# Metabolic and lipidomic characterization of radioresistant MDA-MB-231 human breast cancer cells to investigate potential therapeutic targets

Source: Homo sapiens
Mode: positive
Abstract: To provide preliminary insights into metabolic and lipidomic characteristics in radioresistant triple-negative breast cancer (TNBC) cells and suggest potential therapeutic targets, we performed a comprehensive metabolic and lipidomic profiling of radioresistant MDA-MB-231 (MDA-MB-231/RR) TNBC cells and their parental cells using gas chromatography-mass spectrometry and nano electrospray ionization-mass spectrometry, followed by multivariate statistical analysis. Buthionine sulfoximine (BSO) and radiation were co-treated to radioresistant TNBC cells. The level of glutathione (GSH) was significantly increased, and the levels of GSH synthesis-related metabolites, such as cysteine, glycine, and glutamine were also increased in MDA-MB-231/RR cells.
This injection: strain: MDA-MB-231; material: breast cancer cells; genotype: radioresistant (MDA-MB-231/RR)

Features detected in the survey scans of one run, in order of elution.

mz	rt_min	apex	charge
621.3	1.07	1.8e4	-
791.0	1.07	1.7e4	-
564.2	1.07	2.3e4	-
824.3	1.07	1.8e4	-
777.5	1.07	2.9e4	-
1020.2	1.07	1.9e4	-
808.6	1.07	3.1e4	-
762.9	1.07	2.5e4	-
750.3	1.07	2.4e4	-
522.0	1.07	2.4e4	-
770.4	1.07	2.1e4	-
768.6	1.07	2.1e4	-
783.6	1.07	2.1e4	-
623.8	1.07	2.1e4	-
1155.8	1.07	1.8e4	-
533.2	1.07	1.8e4	-
599.0	1.07	1.7e4	-
812.6	1.07	2.2e4	1
752.4	1.07	2.0e4	-
707.0	1.07	1.8e4	-
1041.8	1.07	1.8e4	-
758.1	1.08	3.2e4	-
641.0	1.08	2.6e4	-
1168.3	1.08	2.4e4	1
759.8	1.08	2.3e4	-
769.5	1.08	2.3e4	1
774.8	1.08	2.3e4	-
1034.1	1.08	2.3e4	-
806.2	1.08	2.2e4	-
631.1	1.08	1.8e4	-
532.2	1.08	3.4e4	-
735.5	1.08	2.2e4	-
606.8	1.08	2.1e4	-
821.3	1.08	2.1e4	-
639.0	1.08	1.9e4	-
685.0	1.08	1.8e4	-
985.2	1.08	2.5e4	-
795.3	1.08	2.3e4	-
607.6	1.08	2.0e4	-
642.2	1.08	1.9e4	-
809.3	1.08	1.8e4	-
1041.4	1.08	1.8e4	-
563.1	1.08	3.3e4	-
796.6	1.08	2.5e4	-
747.4	1.08	2.4e4	-
1168.5	1.08	2.3e4	-
612.8	1.08	2.3e4	-
828.7	1.08	2.1e4	-
773.4	1.08	1.7e4	-
610.2	1.08	2.9e4	-
775.1	1.08	2.9e4	-
721.3	1.08	2.5e4	-
785.3	1.08	2.5e4	-
1061.5	1.08	1.9e4	-
754.5	1.08	1.8e4	-
830.5	1.08	1.8e4	-
629.2	1.08	1.8e4	-
575.3	1.08	1.7e4	-
508.8	1.09	2.2e4	-
626.4	1.09	2.1e4	-
827.0	1.09	1.7e4	-
768.4	1.09	3.4e4	-
608.9	1.09	3.3e4	-
585.1	1.09	3.2e4	-
810.5	1.09	2.3e4	-
613.3	1.09	2.1e4	-
1054.1	1.09	2.1e4	-
732.0	1.09	1.8e4	-
1020.8	1.09	1.7e4	-
624.9	1.09	2.7e4	-
610.3	1.09	2.5e4	-
1038.5	1.09	2.3e4	-
799.5	1.09	2.3e4	-
607.8	1.09	1.9e4	-
833.8	1.09	1.8e4	-
1034.8	1.09	2.9e4	-
585.3	1.09	2.7e4	-
776.8	1.09	2.4e4	-
896.6	1.09	2.4e4	-
584.7	1.09	2.1e4	-
766.3	1.09	2.0e4	-
773.1	1.09	1.9e4	-
504.5	1.09	1.8e4	-
480.7	1.09	1.7e4	-
577.6	1.09	1.7e4	-
986.4	1.09	2.6e4	-
1169.3	1.10	2.5e4	-
734.9	1.10	2.3e4	-
796.7	1.10	2.3e4	-
640.1	1.10	2.3e4	-
790.3	1.10	2.2e4	-
612.0	1.10	2.4e4	-
1033.4	1.10	1.9e4	-
834.8	1.10	1.8e4	-
809.8	1.10	1.8e4	-
798.3	1.10	3.0e4	-
817.6	1.10	2.5e4	-
522.5	1.10	2.2e4	-
614.0	1.10	1.9e4	-
719.9	1.10	1.9e4	-
806.7	1.10	1.8e4	-
593.7	1.10	2.7e4	-
744.5	1.10	2.5e4	-
613.0	1.10	2.4e4	-
763.5	1.10	2.3e4	-
615.1	1.10	2.2e4	-
895.0	1.10	1.9e4	-
1014.5	1.10	3.0e4	-
706.5	1.10	2.5e4	1
1034.2	1.10	2.2e4	-
772.8	1.10	2.0e4	-
783.0	1.10	2.0e4	-
831.5	1.10	1.8e4	-
814.8	1.11	3.3e4	-
746.5	1.11	3.2e4	1
823.4	1.11	2.5e4	-
1034.4	1.11	2.1e4	-
793.4	1.11	2.0e4	-
774.0	1.11	2.0e4	-
522.5	1.11	1.8e4	-
822.1	1.11	2.2e4	-
733.9	1.11	2.2e4	-
783.5	1.11	2.0e4	-
624.0	1.11	2.0e4	-
532.2	1.11	3.3e4	-
504.6	1.11	2.7e4	-
579.5	1.11	2.4e4	-
639.8	1.11	2.0e4	-
776.3	1.11	2.0e4	-
750.5	1.11	2.0e4	-
690.5	1.11	1.8e4	-
611.9	1.11	2.6e4	-
1037.6	1.11	2.6e4	-
564.7	1.11	2.2e4	-
608.2	1.11	3.2e4	-
594.3	1.11	3.1e4	-
576.3	1.11	2.7e4	-
825.1	1.11	2.4e4	-
537.1	1.11	2.0e4	-
750.4	1.11	2.0e4	-
835.7	1.11	1.7e4	-
748.3	1.12	2.5e4	1
609.1	1.12	2.4e4	-
1033.8	1.12	2.3e4	-
895.4	1.12	2.3e4	-
1014.0	1.12	2.2e4	1
902.5	1.12	2.0e4	-
944.8	1.12	1.8e4	-
680.1	1.12	1.8e4	-
1043.4	1.12	1.8e4	-
764.3	1.12	1.8e4	-
752.3	1.12	1.8e4	-
590.5	1.12	1.8e4	-
624.7	1.12	2.3e4	-
676.4	1.12	2.3e4	-
613.2	1.12	2.2e4	-
580.8	1.12	2.1e4	-
748.5	1.12	2.0e4	-
766.3	1.12	2.0e4	-
813.3	1.12	1.9e4	-
716.4	1.12	1.7e4	-
784.2	1.12	3.0e4	-
593.2	1.12	2.6e4	-
706.5	1.12	2.4e4	-
986.1	1.12	2.0e4	-
782.2	1.12	1.9e4	-
808.7	1.12	2.6e4	-
814.5	1.12	2.6e4	-
795.3	1.12	2.2e4	-
1039.5	1.12	2.2e4	1
606.9	1.12	2.2e4	-
833.1	1.13	2.8e4	1
607.6	1.13	2.7e4	-
733.7	1.13	2.7e4	-
833.0	1.13	2.5e4	-
1032.9	1.13	1.9e4	-
849.4	1.13	1.8e4	-
1086.6	1.13	1.8e4	-
1057.9	1.13	1.7e4	-
1036.2	1.13	2.7e4	-
585.0	1.13	2.6e4	-
835.3	1.13	2.3e4	-
706.8	1.13	1.9e4	-
823.1	1.13	1.8e4	-
1155.7	1.13	1.8e4	-
768.4	1.13	3.4e4	1
816.1	1.13	3.0e4	-
1035.5	1.13	2.5e4	-
531.9	1.13	2.5e4	-
828.3	1.13	2.2e4	-
531.7	1.13	2.1e4	-
823.7	1.13	2.1e4	-
671.1	1.13	2.0e4	-
610.9	1.13	3.4e4	-
792.5	1.13	3.0e4	-
895.7	1.13	2.7e4	-
641.3	1.13	2.2e4	-
533.1	1.13	1.9e4	-
564.8	1.13	1.8e4	-
1071.8	1.13	1.8e4	-
